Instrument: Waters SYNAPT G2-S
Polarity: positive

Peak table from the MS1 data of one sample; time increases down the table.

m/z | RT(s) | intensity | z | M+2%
209.924 | 23 | 6.2e2 | - | -
139.981 | 62 | 6.8e2 | - | -
191.936 | 62 | 6.6e2 | - | -
110.001 | 62 | 6.3e2 | - | -
230.887 | 62 | 6.0e2 | - | -
214.912 | 62 | 5.2e2 | - | -
181.021 | 73 | 7.1e2 | - | -
170.972 | 74 | 5.6e2 | - | -
301.075 | 85 | 5.2e2 | - | -
98.954 | 97 | 7.0e2 | - | -
191.139 | 118 | 7.0e2 | - | -
192.155 | 125 | 5.2e2 | - | -
280.095 | 131 | 8.5e2 | - | -
230.886 | 137 | 5.5e2 | - | -
72.930 | 149 | 9.8e2 | - | -
98.954 | 149 | 5.9e2 | - | -
200.141 | 167 | 5.4e2 | - | -
191.936 | 170 | 5.1e2 | - | -
137.982 | 204 | 5.7e2 | - | -
301.076 | 219 | 5.7e2 | - | -
191.935 | 219 | 5.1e2 | - | -
191.138 | 240 | 6.9e2 | - | -
194.113 | 242 | 5.2e2 | 1 | -
139.981 | 253 | 5.1e2 | - | -
214.913 | 256 | 5.1e2 | - | -
170.973 | 257 | 5.0e2 | - | -
173.073 | 269 | 7.6e2 | - | -
194.113 | 270 | 5.7e2 | - | -
139.982 | 297 | 5.8e2 | - | -
194.113 | 297 | 5.2e2 | - | -
98.954 | 298 | 6.3e2 | - | -
217.101 | 299 | 3.2e3 | - | -
157.078 | 311 | 1.5e3 | 1 | -
219.051 | 313 | 8.5e2 | - | -
98.955 | 316 | 5.5e2 | - | -
137.982 | 323 | 1.0e3 | 1 | -
157.078 | 323 | 1.1e3 | - | -
261.129 | 325 | 1.5e3 | - | -
301.076 | 326 | 5.2e2 | - | -
239.146 | 330 | 5.3e2 | - | -
141.952 | 349 | 1.0e3 | - | -
102.006 | 350 | 5.3e2 | - | -
283.175 | 351 | 5.0e2 | - | -
305.156 | 352 | 1.1e3 | 1 | -
327.202 | 372 | 9.4e2 | 1 | -
349.185 | 372 | 9.3e2 | - | -
191.138 | 382 | 8.4e2 | 1 | -
195.908 | 382 | 5.2e2 | - | -
213.106 | 384 | 1.9e3 | 1 | -
393.214 | 389 | 1.0e3 | - | -
371.231 | 389 | 7.4e2 | - | -
215.122 | 399 | 1.3e4 | 1 | 1
277.095 | 400 | 9.2e2 | - | -
415.262 | 405 | 8.4e2 | - | -
437.243 | 405 | 7.6e2 | - | -
104.001 | 417 | 5.5e2 | - | -
476.315 | 418 | 1.1e3 | 1 | -
481.271 | 418 | 9.4e2 | - | -
459.289 | 418 | 8.0e2 | - | -
102.006 | 420 | 5.1e2 | - | -
213.109 | 421 | 5.5e2 | - | -
214.914 | 422 | 5.2e2 | - | -
520.344 | 427 | 1.0e3 | - | -
525.301 | 427 | 9.5e2 | - | -
84.952 | 431 | 1.7e3 | - | -
213.106 | 431 | 5.6e2 | - | -
564.374 | 434 | 1.1e3 | 1 | -
190.928 | 434 | 5.6e2 | - | -
547.348 | 435 | 5.1e2 | - | -
569.328 | 435 | 4.9e2 | - | -
608.403 | 440 | 6.1e2 | - | -
192.155 | 442 | 5.2e2 | - | -
112.949 | 443 | 5.4e2 | - | -
182.185 | 456 | 6.0e3 | 1 | -
271.150 | 457 | 5.1e3 | 1 | -
287.146 | 457 | 6.9e2 | 1 | -
273.166 | 459 | 3.3e4 | 1 | 2
289.141 | 459 | 1.2e3 | - | -
335.140 | 459 | 1.2e3 | - | -
301.076 | 459 | 8.0e2 | - | -
251.182 | 461 | 5.7e2 | - | -
289.137 | 461 | 5.3e2 | - | -
111.037 | 462 | 1.1e3 | - | -
239.086 | 464 | 1.9e4 | 1 | -
217.103 | 464 | 7.4e3 | 1 | -
173.076 | 464 | 5.7e3 | 1 | -
155.064 | 464 | 3.1e3 | - | -
255.060 | 464 | 6.9e2 | - | -
229.138 | 467 | 7.9e3 | 1 | -
243.118 | 469 | 8.7e2 | - | -
200.141 | 480 | 5.2e2 | - | -
185.110 | 482 | 4.0e3 | 1 | -
236.165 | 484 | 2.2e3 | 1 | -
257.134 | 485 | 1.0e4 | 1 | -
271.114 | 487 | 8.5e2 | - | -
331.211 | 494 | 7.5e3 | 1 | -
255.118 | 494 | 2.5e3 | 1 | -
177.122 | 494 | 1.1e3 | - | -
309.228 | 494 | 7.2e2 | - | -
347.184 | 496 | 5.5e2 | - | -
179.102 | 497 | 7.3e2 | - | -
329.195 | 500 | 2.0e3 | - | -
156.036 | 501 | 5.3e2 | - | -
161.090 | 502 | 1.7e3 | - | -
171.144 | 502 | 1.0e3 | - | -
233.075 | 505 | 1.1e4 | 1 | -
149.054 | 505 | 4.7e3 | - | -
105.026 | 505 | 1.6e3 | - | -
277.104 | 513 | 1.6e3 | - | -
213.106 | 513 | 1.2e3 | - | -
118.023 | 513 | 5.3e2 | - | -
301.163 | 514 | 9.8e2 | - | -
199.127 | 514 | 5.2e2 | - | -
232.987 | 515 | 3.2e3 | - | -
234.984 | 515 | 2.0e3 | - | -
170.992 | 515 | 9.7e2 | - | -
108.998 | 515 | 5.6e2 | - | -
130.960 | 520 | 7.1e2 | - | -
125.979 | 521 | 5.2e2 | - | -
126.965 | 522 | 6.1e2 | - | -
252.024 | 523 | 8.5e2 | - | -
389.255 | 526 | 1.3e3 | - | -
329.158 | 526 | 6.0e2 | - | -
138.036 | 526 | 5.9e2 | - | -
315.179 | 528 | 1.0e4 | 1 | -
174.008 | 531 | 7.5e2 | - | -
192.155 | 531 | 6.9e2 | - | -
76.998 | 532 | 9.8e2 | - | -
235.043 | 534 | 6.4e2 | - | -
118.025 | 534 | 5.5e2 | - | -
137.035 | 534 | 5.8e3 | - | -
151.051 | 535 | 5.9e2 | - | -
178.063 | 537 | 8.0e2 | - | -
171.144 | 538 | 5.0e2 | - | -
313.163 | 539 | 2.7e3 | - | -
173.158 | 539 | 5.6e2 | - | -
266.171 | 543 | 8.1e2 | - | -
229.138 | 550 | 6.2e2 | - | -
112.949 | 550 | 5.7e2 | - | -
206.969 | 551 | 7.1e2 | - | -
144.976 | 551 | 6.8e2 | - | -
268.964 | 553 | 4.0e3 | - | -
270.962 | 553 | 3.9e3 | - | -
272.959 | 553 | 1.4e3 | - | -
225.040 | 553 | 9.6e2 | - | -
208.966 | 553 | 5.4e2 | - | -
96.954 | 555 | 4.3e3 | - | -
299.110 | 555 | 1.9e3 | - | -
301.073 | 559 | 8.2e2 | - | -
137.036 | 559 | 6.2e2 | - | -
171.144 | 559 | 4.9e2 | - | -
285.130 | 560 | 7.9e2 | - | -
137.981 | 561 | 2.0e3 | - | -
373.224 | 562 | 2.0e3 | 1 | -
286.959 | 562 | 5.1e2 | - | -
284.960 | 562 | 5.0e2 | - | -
213.142 | 564 | 1.7e4 | 1 | -
184.880 | 564 | 6.3e2 | - | -
218.151 | 570 | 8.4e2 | - | -
261.108 | 572 | 3.3e4 | 1 | 1
163.069 | 572 | 2.0e3 | 1 | -
105.027 | 572 | 1.4e3 | - | -
118.058 | 572 | 6.9e2 | - | -
199.176 | 572 | 6.6e2 | - | -
277.082 | 572 | 6.1e2 | - | -
283.151 | 578 | 1.3e3 | 1 | -
227.122 | 578 | 1.0e3 | - | -
239.087 | 579 | 9.7e2 | - | -
243.157 | 579 | 6.8e2 | - | -
115.957 | 581 | 6.1e2 | - | -
200.141 | 581 | 5.1e2 | - | -
250.175 | 582 | 2.8e3 | 1 | -
100.950 | 582 | 9.6e2 | - | -
192.134 | 584 | 1.8e3 | - | -
308.207 | 584 | 7.2e2 | - | -
236.163 | 585 | 5.2e2 | - | -
124.080 | 586 | 5.1e2 | - | -
181.117 | 587 | 7.8e2 | - | -
192.155 | 587 | 6.2e2 | - | -
259.092 | 588 | 1.9e3 | - | -
381.255 | 589 | 5.5e3 | 1 | 9
365.281 | 589 | 2.8e3 | - | -
343.298 | 589 | 1.6e3 | - | -
240.229 | 590 | 4.7e3 | - | -
343.191 | 590 | 6.5e2 | - | -
355.266 | 594 | 5.6e3 | - | -
288.289 | 595 | 1.2e3 | 1 | -
244.261 | 596 | 2.4e3 | - | -
249.183 | 596 | 1.7e3 | 1 | -
289.177 | 596 | 1.3e3 | 1 | -
305.152 | 596 | 8.1e2 | - | -
200.233 | 596 | 6.6e2 | - | -
158.148 | 596 | 5.1e3 | 1 | -
102.085 | 596 | 5.6e2 | - | -
365.208 | 599 | 1.9e3 | 1 | -
325.214 | 599 | 1.8e3 | 1 | -
381.185 | 599 | 1.0e3 | 1 | -
225.144 | 600 | 6.2e2 | - | -
345.206 | 601 | 5.3e2 | - | -
288.290 | 602 | 4.5e3 | 1 | -
214.249 | 602 | 1.9e3 | 1 | -
230.245 | 603 | 2.6e3 | 1 | -
172.165 | 603 | 2.1e3 | - | -
611.263 | 603 | 1.1e3 | - | -
627.240 | 603 | 7.5e2 | - | -
271.187 | 606 | 3.3e3 | 1 | -
228.266 | 606 | 2.5e3 | - | -
244.261 | 606 | 2.3e3 | 1 | -
191.139 | 608 | 1.1e3 | 1 | -
259.128 | 608 | 5.8e2 | - | -
255.155 | 609 | 2.4e3 | - | -
299.183 | 610 | 1.6e3 | 1 | -
171.132 | 610 | 9.9e2 | - | -
357.174 | 611 | 8.2e2 | - | -
343.214 | 612 | 5.6e2 | - | -
257.116 | 613 | 8.9e2 | - | -
373.190 | 613 | 1.4e3 | - | -
411.148 | 613 | 1.0e3 | 1 | -
395.172 | 613 | 9.6e2 | 1 | -
194.113 | 615 | 5.8e2 | - | -
301.076 | 615 | 6.3e2 | - | -
149.017 | 617 | 5.9e3 | 1 | -
245.076 | 620 | 6.7e3 | 1 | -
163.033 | 620 | 9.1e2 | - | -
209.150 | 620 | 8.8e2 | - | -
121.021 | 620 | 7.3e2 | - | -
172.165 | 621 | 7.0e2 | - | -
209.056 | 622 | 5.0e2 | - | -
325.211 | 622 | 5.0e2 | - | -
249.183 | 623 | 8.2e2 | - | -
299.182 | 623 | 6.0e2 | - | -
213.143 | 623 | 5.2e2 | - | -
171.132 | 623 | 4.9e2 | - | -
97.961 | 624 | 1.2e3 | - | -
176.984 | 624 | 9.5e2 | - | -
350.990 | 626 | 3.4e3 | - | -
376.264 | 626 | 3.3e3 | 1 | -
348.993 | 626 | 3.3e3 | - | -
174.987 | 626 | 3.0e3 | - | -
250.998 | 626 | 3.0e3 | - | -
98.977 | 626 | 2.7e3 | - | -
460.203 | 626 | 2.2e3 | 1 | -
252.995 | 626 | 2.1e3 | - | -
476.179 | 626 | 1.6e3 | - | -
327.010 | 626 | 1.6e3 | - | -
329.007 | 626 | 1.4e3 | - | -
785.308 | 626 | 1.4e3 | 1 | -
769.334 | 626 | 1.1e3 | - | -
352.988 | 626 | 1.0e3 | - | -
397.167 | 626 | 5.9e2 | - | -
355.266 | 629 | 4.5e3 | 1 | -
373.278 | 629 | 2.1e3 | - | -
476.173 | 629 | 5.1e2 | - | -
141.952 | 631 | 8.4e2 | - | -
351.259 | 631 | 6.8e2 | - | -
357.172 | 631 | 5.4e2 | - | -
350.257 | 632 | 1.7e3 | - | -
252.121 | 632 | 1.5e3 | - | -
553.197 | 632 | 5.5e2 | - | -
101.993 | 633 | 5.9e2 | - | -
214.122 | 634 | 2.7e3 | - | -
325.214 | 636 | 7.9e2 | - | -
272.295 | 636 | 7.1e2 | - | -
241.881 | 636 | 6.9e2 | - | -
557.364 | 636 | 5.7e2 | 2 | -
311.184 | 636 | 5.7e2 | - | -
285.203 | 637 | 9.4e2 | - | -
523.185 | 637 | 8.3e2 | - | -
273.163 | 637 | 5.3e2 | - | -
329.231 | 637 | 2.2e3 | - | -
507.212 | 637 | 7.9e2 | - | -
228.265 | 637 | 7.7e2 | - | -
453.176 | 639 | 1.5e4 | 1 | -
437.201 | 639 | 7.9e3 | - | -
415.217 | 639 | 4.8e3 | 1 | -
119.079 | 639 | 2.0e3 | - | -
374.330 | 639 | 1.3e3 | - | -
409.290 | 641 | 1.9e3 | - | -
304.300 | 641 | 1.7e3 | - | -
372.314 | 641 | 1.4e3 | - | -
393.315 | 641 | 1.2e3 | - | -
316.322 | 641 | 8.2e2 | - | -
229.138 | 641 | 7.7e2 | - | -
72.930 | 641 | 6.9e2 | - | -
258.277 | 644 | 9.6e2 | - | -
272.292 | 644 | 8.4e2 | - | -
355.266 | 646 | 6.1e3 | 1 | -
373.277 | 646 | 2.9e3 | 1 | -
209.186 | 646 | 2.1e3 | - | -
192.155 | 646 | 8.8e2 | - | -
413.274 | 646 | 6.5e2 | - | -
191.174 | 647 | 6.7e2 | - | -
213.181 | 648 | 5.1e2 | - | -
399.153 | 649 | 5.7e2 | - | -
256.081 | 649 | 5.4e2 | - | -
239.159 | 650 | 1.4e3 | - | -
377.171 | 650 | 7.8e2 | - | -
254.081 | 650 | 7.6e2 | - | -
182.957 | 650 | 5.9e2 | - | -
241.176 | 650 | 1.2e3 | - | -
103.949 | 650 | 6.7e2 | - | -
219.171 | 651 | 5.1e2 | - | -
236.163 | 651 | 4.9e2 | - | -
285.203 | 653 | 6.2e3 | 1 | -
139.982 | 653 | 2.6e3 | - | -
97.962 | 653 | 1.4e3 | - | -
301.177 | 653 | 9.7e2 | - | -
307.249 | 653 | 9.0e2 | - | -
151.091 | 653 | 5.8e2 | - | -
90.500 | 653 | 5.1e2 | - | -
100.950 | 654 | 1.7e3 | - | -
327.216 | 654 | 9.0e2 | - | -
191.174 | 654 | 8.0e2 | - | -
337.236 | 655 | 2.6e3 | 1 | -
293.209 | 655 | 2.0e3 | 1 | -
353.211 | 655 | 1.1e3 | - | -
285.093 | 657 | 2.0e3 | - | -
309.184 | 657 | 9.2e2 | - | -
253.214 | 657 | 5.8e2 | - | -
186.181 | 659 | 3.4e3 | - | -
395.210 | 659 | 8.4e2 | - | -
277.211 | 659 | 8.1e2 | - | -
357.283 | 661 | 1.2e6 | 1 | 5
415.288 | 661 | 1.6e5 | 1 | -
339.271 | 661 | 1.5e5 | 1 | 3
321.259 | 661 | 5.9e4 | 1 | 3
841.547 | 661 | 2.8e4 | - | -
839.546 | 661 | 2.7e4 | - | -
215.176 | 661 | 2.0e4 | 1 | -
275.200 | 661 | 1.8e4 | 1 | -
247.167 | 661 | 1.8e4 | - | -
431.261 | 661 | 1.7e4 | 1 | -
243.208 | 661 | 1.6e4 | 1 | -
261.183 | 661 | 1.6e4 | 1 | -
221.150 | 661 | 1.4e4 | - | -
843.545 | 661 | 1.1e4 | - | -
229.192 | 661 | 9.4e3 | 1 | -
337.106 | 661 | 7.3e3 | 1 | -
500.271 | 661 | 7.3e3 | - | -
301.217 | 661 | 6.7e3 | - | -
161.127 | 661 | 6.7e3 | - | -
263.199 | 661 | 6.5e3 | - | -
235.166 | 661 | 6.2e3 | 1 | -
147.111 | 661 | 6.1e3 | - | -
201.159 | 661 | 6.1e3 | 1 | -
175.143 | 661 | 6.0e3 | - | -
195.133 | 661 | 5.9e3 | - | -
135.110 | 661 | 5.8e3 | 1 | -
159.111 | 661 | 5.4e3 | - | -
375.293 | 661 | 5.2e3 | 1 | -
189.159 | 661 | 5.1e3 | - | -
149.126 | 661 | 5.1e3 | - | -
249.182 | 661 | 5.0e3 | 1 | -
490.256 | 661 | 5.0e3 | 1 | 52
211.144 | 661 | 4.5e3 | - | -
149.053 | 661 | 4.4e3 | - | -
203.175 | 661 | 4.2e3 | 1 | -
145.095 | 661 | 4.0e3 | - | -
187.143 | 661 | 4.0e3 | - | -
119.079 | 661 | 3.9e3 | - | -
133.095 | 661 | 3.6e3 | - | -
229.155 | 661 | 3.6e3 | - | -
207.134 | 661 | 3.4e3 | - | -
411.204 | 661 | 3.3e3 | - | -
287.200 | 661 | 3.2e3 | - | -
452.233 | 661 | 3.2e3 | - | -
121.094 | 661 | 3.1e3 | - | -
107.079 | 661 | 3.0e3 | - | -
516.246 | 661 | 2.9e3 | - | -
453.244 | 661 | 2.9e3 | - | -
181.117 | 661 | 2.9e3 | - | -
225.160 | 661 | 2.8e3 | - | -
437.271 | 661 | 2.8e3 | - | -
118.058 | 661 | 2.6e3 | - | -
105.063 | 661 | 2.6e3 | - | -
173.127 | 661 | 2.5e3 | - | -
243.172 | 661 | 2.4e3 | - | -
489.225 | 661 | 2.4e3 | - | -
311.274 | 661 | 2.3e3 | - | -
167.101 | 661 | 2.2e3 | - | -
163.143 | 661 | 2.1e3 | - | -
185.128 | 661 | 2.1e3 | - | -
217.191 | 661 | 2.0e3 | - | -
177.122 | 661 | 2.0e3 | - | -
131.079 | 661 | 2.0e3 | - | -
209.150 | 661 | 1.9e3 | - | -
203.138 | 661 | 1.9e3 | - | -
183.111 | 661 | 1.8e3 | - | -
95.078 | 661 | 1.7e3 | - | -
157.095 | 661 | 1.7e3 | - | -
257.188 | 661 | 1.6e3 | - | -
213.159 | 661 | 1.6e3 | - | -
189.123 | 661 | 1.6e3 | - | -
193.118 | 661 | 1.6e3 | - | -
289.216 | 661 | 1.5e3 | - | -
199.144 | 661 | 1.5e3 | - | -
273.184 | 661 | 1.5e3 | - | -
447.213 | 661 | 1.5e3 | - | -
81.063 | 661 | 1.5e3 | - | -
449.227 | 661 | 1.5e3 | - | -
